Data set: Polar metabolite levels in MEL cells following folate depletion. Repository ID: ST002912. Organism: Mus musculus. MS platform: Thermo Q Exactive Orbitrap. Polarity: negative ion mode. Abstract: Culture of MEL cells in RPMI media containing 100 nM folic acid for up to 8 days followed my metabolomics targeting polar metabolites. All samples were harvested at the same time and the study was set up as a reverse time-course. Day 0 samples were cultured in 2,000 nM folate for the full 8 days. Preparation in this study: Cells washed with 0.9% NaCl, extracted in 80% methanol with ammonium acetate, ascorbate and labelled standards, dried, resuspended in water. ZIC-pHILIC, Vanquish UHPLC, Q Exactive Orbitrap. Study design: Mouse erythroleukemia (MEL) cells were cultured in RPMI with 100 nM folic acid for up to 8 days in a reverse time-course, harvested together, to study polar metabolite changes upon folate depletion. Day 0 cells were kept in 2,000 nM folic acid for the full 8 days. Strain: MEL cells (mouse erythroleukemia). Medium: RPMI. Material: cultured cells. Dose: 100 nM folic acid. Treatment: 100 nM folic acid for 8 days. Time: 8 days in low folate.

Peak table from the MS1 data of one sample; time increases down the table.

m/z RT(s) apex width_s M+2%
137.025 152 7.3e4 22 -
164.036 152 4.2e4 57 -
959.529 152 3.6e4 44 -
136.017 152 3.0e4 7 -
148.026 152 2.9e4 60 -
242.008 152 2.8e4 6 -
132.049 152 2.4e4 28 -
163.025 152 2.4e4 23 -
454.319 153 1.0e5 50 -
214.073 153 3.0e4 12 -
168.031 153 2.8e4 16 -
125.061 153 2.5e4 22 -
180.034 155 8.2e4 15 -
134.007 155 8.1e4 16 -
261.125 155 2.9e4 19 -
92.022 156 2.0e5 12 -
74.991 156 1.6e5 10 -
247.065 156 4.8e4 22 -
93.002 156 4.6e4 13 -
229.998 156 4.3e4 10 -
202.055 157 3.4e4 25 -
174.017 157 2.4e4 31 -
355.066 159 7.8e4 16 -
125.900 159 4.2e4 19 -
309.281 159 3.3e4 39 -
310.176 159 2.7e4 28 -
226.997 159 2.6e4 44 -
159.030 160 5.9e4 19 -
356.173 160 5.5e4 54 -
241.073 160 3.2e4 25 -
128.072 160 3.1e4 39 -
341.197 160 2.7e4 13 -
232.925 162 2.2e5 16 -
310.903 162 7.5e4 10 -
194.940 162 6.0e4 23 -
204.125 162 4.7e4 16 -
160.044 162 3.0e4 19 -
121.052 162 2.9e4 13 -
834.533 162 2.5e4 13 -
181.088 162 2.5e4 37 -
149.082 162 2.4e4 16 -
126.056 162 2.4e4 13 -
172.098 163 6.5e4 32 -
381.205 163 2.5e4 32 -
307.073 165 3.1e4 16 -
221.104 165 3.0e4 12 -
223.029 165 2.8e4 13 -
134.048 166 4.0e5 20 -
289.094 166 1.1e5 19 -
181.992 166 9.5e4 13 -
206.013 166 6.5e4 20 -
296.083 166 5.0e4 16 -
780.547 166 2.8e4 13 -
323.151 166 2.7e4 39 -
200.174 166 2.6e4 53 -
82.954 166 2.5e4 26 -
227.141 168 6.1e4 83 -
263.166 169 3.3e4 42 -
240.029 169 3.2e4 15 -
115.040 171 3.4e5 20 -
84.009 171 2.4e5 32 -
204.052 171 2.3e5 22 -
72.009 171 1.0e5 10 -
192.067 171 5.3e4 22 -
211.062 171 4.2e4 29 -
267.048 171 3.5e4 16 -
254.068 171 3.2e4 10 -
102.020 171 3.0e4 29 -
233.104 172 1.3e5 42 -
229.072 172 3.3e4 20 -
250.037 172 2.8e4 66 -
352.090 172 2.6e4 7 -
150.056 172 2.4e4 18 -
874.681 174 3.6e4 136 -
94.985 174 3.4e4 35 -
205.109 174 3.2e4 13 -
241.109 174 2.6e4 42 -
141.020 175 5.6e4 12 -
231.088 175 3.2e4 35 -
217.073 175 2.4e4 16 -
237.077 176 6.5e4 194 -
126.020 176 3.7e4 20 -
233.031 176 2.8e4 10 -
191.058 176 2.7e4 18 -
268.237 176 2.5e4 23 -
214.109 176 2.5e4 12 -
243.088 176 2.4e4 22 -
158.083 178 9.2e4 48 -
188.987 178 5.7e4 10 -
323.581 178 3.7e4 26 -
185.046 178 3.1e4 31 -
132.057 179 9.5e4 7 -
107.037 179 9.1e4 10 -
133.087 179 8.0e4 32 -
82.041 179 4.4e4 20 -
92.026 179 3.6e4 15 -
108.996 179 3.0e4 9 -
97.041 179 2.7e4 9 -
118.041 179 2.4e4 19 -
125.036 181 7.9e4 35 -
125.900 181 2.8e4 12 -
190.055 182 2.5e5 25 -
273.092 182 8.5e4 39 -
460.178 182 3.5e4 12 -
808.608 182 2.7e4 10 -
248.974 184 7.6e4 279 -
448.214 184 4.2e4 20 -
146.966 184 3.8e4 89 -
211.029 184 3.3e4 9 -
241.073 184 2.8e4 44 -
292.047 184 2.7e4 7 -
178.052 184 2.6e4 16 -
105.056 185 4.2e4 13 -
85.066 185 4.2e4 15 -
96.009 185 2.6e4 26 -
98.949 187 7.9e4 10 -
100.946 187 4.4e4 9 -
235.954 187 3.6e4 69 -
223.603 187 3.5e4 13 -
157.015 187 2.7e4 15 -
192.104 187 2.5e4 56 -
232.925 188 2.8e5 6 -
148.052 188 7.8e4 9 -
95.025 188 3.4e4 13 -
261.150 188 3.4e4 78 -
150.068 188 3.1e4 16 -
349.098 188 3.0e4 15 -
243.161 188 2.6e4 12 -
221.104 188 2.6e4 9 -
194.906 190 3.7e5 117 -
375.032 190 1.3e5 15 -
195.906 190 6.8e4 114 -
133.992 190 3.8e4 13 -
180.016 190 3.2e4 76 -
432.183 190 3.1e4 15 -
123.034 190 2.7e4 12 -
111.009 191 5.3e5 15 -
161.046 191 3.3e5 22 -
162.903 191 7.1e4 13 -
167.072 191 2.4e4 21 -
176.021 193 2.7e5 15 -
131.035 193 1.2e5 28 -
186.114 193 8.8e4 25 -
164.900 193 4.0e4 9 -
297.048 193 2.9e4 35 -
154.037 193 2.7e4 60 -
79.957 193 2.5e4 16 -
127.030 194 3.9e5 12 -
205.036 194 3.4e5 29 -
136.949 194 2.4e4 15 -
353.028 195 4.2e4 12 -
317.116 195 3.7e4 18 -
193.088 195 3.0e4 117 -
86.025 197 3.1e4 107 -
185.112 197 3.0e4 92 -
379.053 197 2.4e4 13 -
176.039 198 2.3e5 23 -
146.029 198 4.5e4 19 -
125.900 198 3.7e4 23 -
215.039 198 2.8e4 21 -
130.015 200 2.5e5 13 -
395.391 200 2.8e4 25 -
185.028 200 2.6e4 10 -
153.042 200 2.5e4 9 -
88.988 201 1.0e5 34 -
183.034 201 3.9e4 15 -
237.150 201 2.7e4 73 -
268.237 201 2.5e4 18 -
370.870 203 7.7e4 10 -
174.013 203 2.9e4 16 -
184.062 203 2.7e4 12 -
257.031 204 1.7e5 15 -
152.987 204 7.2e4 13 -
460.332 204 3.4e4 146 -
229.039 204 3.1e4 16 -
187.025 204 2.7e4 15 -
263.130 206 4.1e4 198 -
201.125 206 3.2e4 29 -
481.248 206 2.7e4 10 -
311.224 206 2.4e4 16 -
135.030 207 3.5e5 21 -
238.073 207 3.3e4 16 -
213.114 207 2.4e4 59 -
223.029 207 2.3e4 7 -
130.932 209 1.9e5 82 -
116.935 209 1.0e5 80 -
118.023 209 4.2e4 25 -
82.954 209 3.1e4 54 -
227.105 209 3.0e4 19 -
126.020 209 2.8e4 21 -
381.205 209 2.4e4 29 -
114.937 210 2.3e5 127 -
138.942 210 1.2e5 234 -
169.000 210 5.0e4 15 -
153.067 210 4.7e4 37 -
125.901 210 4.6e4 12 -
129.024 210 3.2e4 22 -
141.056 210 3.1e4 88 -
241.182 210 3.0e4 113 -
187.135 210 3.0e4 37 -
